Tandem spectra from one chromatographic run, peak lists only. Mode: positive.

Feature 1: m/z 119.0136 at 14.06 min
strong (>30%): 99.0104 108.0152 113.9616 119.0123
medium (5-30%): 112.9769

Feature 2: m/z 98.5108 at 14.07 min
strong (>30%): 77.9981 87.0032 96.0084
medium (5-30%): 90.0065
weak (<5%): 75.0044 76.9982 82.9970 86.0047 88.0025 88.9984 90.9461 95.0097

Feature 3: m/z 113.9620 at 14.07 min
strong (>30%): 113.9621
medium (5-30%): 90.9469 100.9416
weak (<5%): 89.9507 89.9631 89.9997 96.0424 99.0029 99.9497 102.9595 103.9493 108.0065 108.9557 109.0212 112.0145

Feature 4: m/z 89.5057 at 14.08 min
strong (>30%): 87.0031
medium (5-30%): 77.9979 86.0052
weak (<5%): 76.9999 82.9964 88.0057

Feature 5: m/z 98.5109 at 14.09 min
strong (>30%): 77.9980 87.0025 96.0082
medium (5-30%): 82.9969 86.0065 95.0114 97.0079
weak (<5%): 81.9996 90.9866 92.0016

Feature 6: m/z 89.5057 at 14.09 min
strong (>30%): 87.0026
medium (5-30%): 77.9981 82.9956 86.0057
weak (<5%): 77.0012

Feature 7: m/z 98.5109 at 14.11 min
strong (>30%): 87.0027 96.0077
medium (5-30%): 77.9969 90.9471
weak (<5%): 82.9968 83.9993 86.0059 87.0755 88.0013 88.0469 95.0125 97.0018

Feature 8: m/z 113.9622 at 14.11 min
strong (>30%): 90.9463 113.9612
medium (5-30%): 100.9411
weak (<5%): 90.9964 91.9438 94.9970 98.0227 99.9551 102.0080 102.9479 108.9588 112.0049

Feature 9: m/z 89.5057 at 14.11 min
strong (>30%): 87.0031
medium (5-30%): 77.9978 82.9953
weak (<5%): 77.0008 86.0052

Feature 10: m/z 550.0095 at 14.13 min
strong (>30%): 526.9912
medium (5-30%): 115.9586 133.9690 247.9289 517.9893 525.9912 526.4919 527.4910 527.9948 528.9932 537.0006 538.4970
weak (<5%): 74.9327 113.9616 117.9564 131.9747 229.9252 238.9545 246.9204 250.9085 321.9277 378.2896 433.9477 453.9410 454.9350 528.4985 537.5069 537.9990 539.0143 540.0168 543.9499

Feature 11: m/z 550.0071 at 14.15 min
strong (>30%): 526.9899
medium (5-30%): 115.9582 133.9688 525.9967 527.4949 527.9965 528.9835 538.5056
weak (<5%): 95.0075 113.9657 117.9598 119.9538 155.9820 185.9439 247.9378 250.9105 321.9452 335.7634 339.9364 403.2638 447.3862 453.9405 470.9952 505.4144 508.9276 519.9903 526.5029 528.4491 529.4976 531.5021 537.4957 537.9926 538.9977 540.4998

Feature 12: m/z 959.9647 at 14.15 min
strong (>30%): 959.9653
medium (5-30%): 109.0983 502.5531 541.0968 554.7518 564.5645 592.8336 593.5632 622.0119 750.2225 777.5333 783.6371 828.4119 831.6795 862.1020 862.1444 881.0885 887.5005 917.7700 922.0136 932.4811 941.0013 941.4778 957.9846
weak (<5%): 309.9713 355.9146 649.6896 682.5113 704.1757 747.1232 764.2671 851.8067 853.4828 885.9902 942.6293 955.9542

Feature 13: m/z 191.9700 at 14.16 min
strong (>30%): 132.9572 150.9671 173.9621 191.9713
medium (5-30%): 108.9600 113.9622 114.0701 116.9646 127.9806 131.9515 132.0040 132.9943 137.9587 142.9539 148.9776 148.9880 149.0735 149.9341 149.9574 149.9760 155.9731 163.9646 164.9794 167.9474 167.9700 168.9470 169.9899 174.9873 189.9775
weak (<5%): 185.9575

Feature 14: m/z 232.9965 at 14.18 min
strong (>30%): 173.9598 191.9684 192.9452 209.9800
medium (5-30%): 113.9622 128.9571 131.9491 132.9545 133.9305 137.9643 142.9511 148.9682 149.0125 149.9583 150.9353 150.9715 166.9856 168.9202 168.9537 172.9777 173.9380 178.9084 185.9149 187.1089 190.9839 192.9702 192.9920 200.9035 208.9323 208.9587 208.9986 209.0621 210.9755 214.9927 222.9471 233.0000

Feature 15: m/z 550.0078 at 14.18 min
strong (>30%): 526.9910
medium (5-30%): 115.9579 133.9691 525.9963 527.4999 527.9916 528.9626 536.9909 538.4960
weak (<5%): 95.0082 113.9614 117.9557 119.9499 212.9146 238.9541 247.9284 248.9167 250.9065 341.9322 342.9186 350.9649 411.9348 451.9552 463.9409 475.3310 498.9755 508.5063 509.0041 513.9407 523.8781 526.4982 533.5316 537.9918 539.3384 539.5034 540.0190

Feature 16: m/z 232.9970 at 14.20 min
strong (>30%): 173.9591 191.9709
medium (5-30%): 115.9602 131.9324 131.9504 132.9591 133.9260 137.9856 138.9893 141.9579 142.9562 148.9753 150.9334 156.0029 156.9716 159.0560 163.0139 164.9788 165.9835 168.9472 172.9777 174.9602 188.0897 189.0617 190.9518 190.9858 192.9621 201.1218 208.9786 209.9832 211.9281 214.9891 215.9499 222.0980 224.9350 226.9510

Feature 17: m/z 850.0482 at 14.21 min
strong (>30%): 808.0004 850.0447
medium (5-30%): 247.9327 673.3372 675.9865 809.0151
weak (<5%): 155.9773 187.9410 252.8964 256.8933 319.9274 358.9316 391.9266 403.9573 438.0654 471.9490 517.1459 563.9526 568.8475 583.9892 595.4659 617.7408 647.5632 655.9790 662.7075 675.9435 676.9881 688.0634 752.7558 756.5651 779.6477 807.5015 807.9092 808.3801 808.9265 838.0535

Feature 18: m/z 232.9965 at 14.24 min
strong (>30%): 173.9634 191.9685
medium (5-30%): 113.9610 116.9859 120.9649 130.9608 131.9216 131.9505 132.9555 133.9494 140.9573 142.9523 149.9645 150.9304 150.9644 164.9867 173.9926 175.9803 177.9361 180.0012 181.9169 188.9957 189.9771 190.9254 190.9837 191.0137 191.0931 192.9608 192.9813 193.9820 203.0729 207.9814 208.9494 208.9965 209.9807 219.8741

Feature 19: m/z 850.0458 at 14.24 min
strong (>30%): 808.0002 850.0497
medium (5-30%): 236.9604 675.9791 695.9844 808.9990 810.0112
weak (<5%): 198.9146 210.9153 215.9708 228.9033 245.9400 247.9382 289.9505 431.9512 432.9208 471.6654 490.6851 584.8188 584.9717 608.1392 644.0694 650.5807 655.9740 656.9677 671.3964 694.6975 702.6443 712.4603 732.7677 736.6334 754.5699 780.8661 793.7360 808.1922 808.2388

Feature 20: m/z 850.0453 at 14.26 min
strong (>30%): 807.9994 850.0439
medium (5-30%): 496.6993 543.9541 675.9741 808.9951
weak (<5%): 142.9090 227.9551 228.8930 247.9445 256.9579 287.9974 289.9339 297.9250 320.9144 327.9808 396.9933 419.8970 492.9595 507.7083 516.8008 518.9956 523.9431 623.7253 626.6329 635.9530 652.1615 655.9671 660.9282 691.2386 696.0038 743.2219 759.6423 762.1076 775.4207 807.8819

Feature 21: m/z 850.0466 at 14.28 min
strong (>30%): 807.9973 850.0512
medium (5-30%): 563.9667 695.9929 808.9994
weak (<5%): 155.9775 177.9878 183.9502 189.9356 225.9292 234.0259 236.9416 245.9333 259.9417 276.9716 297.9246 299.9133 319.9378 359.9472 360.9552 411.9557 449.9491 543.9489 544.9680 565.6981 583.9766 655.9789 656.9631 664.5531 666.2121 675.9661 679.7802 694.0214 712.9431 808.8824 810.0031

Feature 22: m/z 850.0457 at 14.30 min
strong (>30%): 808.0001 850.0463
medium (5-30%): 675.9743 676.0099 809.0108
weak (<5%): 173.9890 175.9859 225.9387 243.9631 247.9315 265.0112 299.9108 319.9378 324.9264 431.9438 441.9665 466.1513 480.0066 542.7425 563.9734 591.9399 594.9968 603.2943 608.3902 655.9575 675.9367 676.9591 682.7554 695.9841 709.6379 712.4564 743.7464 800.3101 807.8591 809.9971 819.8740

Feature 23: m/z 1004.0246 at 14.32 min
strong (>30%): 943.9904
medium (5-30%): 382.7926 467.3290 518.7963 602.1450 634.5882 757.6406 758.9372 794.6675 811.6252 824.7012 888.2047 919.2744 922.0173 941.4735 943.8691 944.9991 946.0051
weak (<5%): 380.7332 448.3678 570.6089 674.6741 693.5074 734.6609 764.6340 769.9210 810.6348 835.3717 851.5305 878.7386 897.5516 907.9260 921.9564 947.0125 959.9374 971.1678

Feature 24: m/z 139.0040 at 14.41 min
strong (>30%): 98.9742
medium (5-30%): 95.0463 95.9723 99.9478 116.9443 116.9838 120.9929 121.9688 124.9537 125.9609 126.9690
weak (<5%): 100.9417 119.9556

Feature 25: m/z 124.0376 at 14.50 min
strong (>30%): 124.0374
medium (5-30%): 113.9630
weak (<5%): 80.0458 83.0617 90.9473 101.0063

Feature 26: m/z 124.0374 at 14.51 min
strong (>30%): 124.0377
medium (5-30%): 80.0468 89.9305 113.9608
weak (<5%): 74.9237 115.9607

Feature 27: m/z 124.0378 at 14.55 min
strong (>30%): 124.0382
medium (5-30%): 79.9769 113.9625
weak (<5%): 102.9492 107.0679 119.0231 119.9505

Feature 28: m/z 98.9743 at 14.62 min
strong (>30%): 98.9743
medium (5-30%): 83.9957 87.0031 88.0024 96.0086 97.0044
weak (<5%): 77.9984 91.0021

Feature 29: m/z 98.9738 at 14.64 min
strong (>30%): 98.9738
weak (<5%): 77.8910 77.9975 78.9972 81.0696 82.9946 88.0015 96.0089 97.0006

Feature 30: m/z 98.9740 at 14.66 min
strong (>30%): 98.9731
medium (5-30%): 87.0014
weak (<5%): 81.9592 97.0097

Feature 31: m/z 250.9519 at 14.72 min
strong (>30%): 168.9243 203.9330 227.9354 246.9498
medium (5-30%): 128.0659 128.9841 163.9813 164.9405 164.9788 167.9198 168.9650 173.0961 173.1267 173.9567 178.9163 185.0843 185.9177 186.9356 188.9857 189.9956 191.0230 192.9690 197.9705 200.9790 205.0345 206.1918 209.9235 210.8764 210.9345 211.1613 228.9460 230.0240 238.0611 245.9539 247.9484 250.9493

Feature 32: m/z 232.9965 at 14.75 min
strong (>30%): 173.9632 191.9715 209.9814
medium (5-30%): 81.0682 111.1104 130.0127 132.9544 142.9500 144.9773 149.9591 154.1191 154.9389 156.9542 167.9259 173.0076 173.9330 174.9702 177.9297 177.9490 180.9755 189.9306 190.0890 190.9655 192.2238 192.9429 192.9837 194.9600 204.0274 207.9835 208.9931 210.9893 214.9619 214.9863 215.1033 215.9370 228.9695

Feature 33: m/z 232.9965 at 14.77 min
strong (>30%): 173.9586 191.9690 209.9838
medium (5-30%): 86.0943 98.9752 114.9667 130.9601 132.9562 142.9542 146.8996 148.9690 149.9610 150.9658 155.8300 158.9385 162.9664 167.9616 172.9865 173.9318 183.8624 188.9973 190.9699 190.9844 192.9431 193.0239 203.1479 207.0556 207.9826 209.0549 210.9845 213.1220 214.1510 214.9985 221.9676 223.9456 225.1273

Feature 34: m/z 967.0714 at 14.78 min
strong (>30%): 922.0103
medium (5-30%): 80.9453 229.9196 299.8905 321.9235 329.9772 367.7698 384.9188 557.7369 565.9654 628.7614 643.5789 690.3198 747.0590 755.5266 785.2720 789.9872 790.2247 814.7007 829.5714 899.6552 922.1299 923.0197 924.0344 940.9467
weak (<5%): 330.9648 614.6429 760.7582 810.6628 913.6857 918.3307 921.8971 922.9607 923.7098 923.9662 939.9540

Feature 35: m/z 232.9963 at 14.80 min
strong (>30%): 191.9719 209.9802
medium (5-30%): 108.9919 113.9618 114.9453 130.9630 131.9321 131.9493 132.9567 136.0588 139.9490 142.9490 149.9406 149.9579 154.9434 156.9826 163.0174 164.0209 173.9601 174.9574 174.9736 190.9426 191.9486 192.9651 193.0790 193.9660 201.1280 201.9749 214.9861 215.9883 217.9414 225.0189
weak (<5%): 125.9849 150.9152 150.9752 154.9663

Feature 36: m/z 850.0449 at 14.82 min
strong (>30%): 808.0023 850.0474
medium (5-30%): 543.9623 563.9637 655.9763 675.9792 809.0188
weak (<5%): 129.1049 175.9877 247.9381 274.0082 299.9309 304.9170 319.9352 350.7311 449.2554 451.9692 460.9783 472.9510 636.6837 639.8301 676.9271 676.9868 693.9918 700.6793 756.9254 807.5457 810.0052

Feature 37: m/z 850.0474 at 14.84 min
strong (>30%): 807.9957 850.0536
medium (5-30%): 359.9412 563.9636 675.9793 807.8339 807.8727 809.0054
weak (<5%): 173.9979 212.9200 215.9706 228.9214 236.9560 246.9227 250.9723 276.9621 299.9263 309.8914 317.9330 319.9333 414.9463 429.7847 431.9418 451.9598 471.9425 505.3017 515.9570 523.9628 557.9701 580.5159 594.9908 607.2676 607.7197 627.8975 809.9865 848.2672

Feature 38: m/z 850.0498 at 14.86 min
strong (>30%): 807.9990 850.0446
medium (5-30%): 543.9624 675.9704 807.9013 809.0056
weak (<5%): 182.9585 207.9585 227.9250 299.9333 317.9283 319.9338 337.9348 357.0074 378.6591 387.8369 391.9312 449.9623 472.1384 477.7474 563.9690 566.7066 603.3946 625.7195 655.9884 658.9429 683.8205 723.0391 774.3766 776.7925 804.4333 807.7639 807.8280 845.4662

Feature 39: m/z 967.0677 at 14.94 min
strong (>30%): 922.0056 923.0196
medium (5-30%): 186.9890 224.9857 239.0874 240.0953 424.9654 426.8507 429.0718 699.8751 702.2508 728.8790 786.5526 825.9017 830.0931 883.6492 887.1639 891.8998 892.6881 922.0851 922.3014

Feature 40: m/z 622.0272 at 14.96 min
strong (>30%): 622.0256
medium (5-30%): 103.0024 170.9742 212.8951 230.9328 232.8776 243.9383 245.9360 246.9202 247.9332 248.9070 259.9066 264.9391 268.8409 269.8913 269.9414 276.9955 287.9497 312.9285 313.8467 314.8544 322.9589 327.9690 330.8458 331.9476 349.9530 351.9690 370.9334 372.8205 376.0340 477.9871 508.0749 522.5250 529.7984 540.9955 578.7815

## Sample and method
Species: Mus musculus
Acquired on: maXis
This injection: health: autism spectrum disorder model
Dataset: CalTech murine model autism study 1st set
